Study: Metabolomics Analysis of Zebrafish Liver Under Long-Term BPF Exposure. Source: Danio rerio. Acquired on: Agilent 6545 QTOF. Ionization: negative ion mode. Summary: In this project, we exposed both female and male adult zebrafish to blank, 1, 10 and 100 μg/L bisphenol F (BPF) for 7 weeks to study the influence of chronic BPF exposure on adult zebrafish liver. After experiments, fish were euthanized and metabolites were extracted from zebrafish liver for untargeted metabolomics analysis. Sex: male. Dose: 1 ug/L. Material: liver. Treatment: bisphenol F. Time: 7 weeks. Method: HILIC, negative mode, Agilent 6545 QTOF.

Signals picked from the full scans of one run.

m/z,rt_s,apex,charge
330.1,137,3.7e3,1
185.0,138,8.0e2,-
175.0,138,7.1e2,-
103.0,140,3.8e3,-
221.1,143,6.3e2,-
350.2,146,3.2e3,1
336.9,146,6.5e2,-
360.2,146,5.9e2,-
173.0,148,2.0e3,-
115.1,151,5.5e2,-
195.0,153,9.1e2,-
255.2,155,1.7e3,-
143.1,157,5.6e2,-
273.1,158,5.3e2,-
236.0,159,1.3e3,-
220.1,160,1.2e3,-
157.1,164,5.5e2,-
357.1,165,6.3e2,-
336.1,168,5.8e2,-
221.1,168,5.6e2,-
134.0,170,6.0e3,1
117.0,170,1.7e3,-
89.0,170,1.1e3,-
221.0,172,2.5e3,-
266.1,172,8.6e2,-
115.1,173,6.6e2,-
87.0,174,6.8e2,-
166.0,176,2.6e4,1
263.0,176,2.2e3,-
340.0,177,1.2e3,-
91.0,177,8.3e2,-
115.1,179,6.3e2,-
196.0,182,1.9e3,-
166.1,184,2.7e3,-
194.9,186,1.5e3,-
210.0,188,6.7e3,1
196.0,189,4.6e3,-
279.0,190,6.1e2,-
111.0,191,6.6e3,1
243.1,191,1.2e3,-
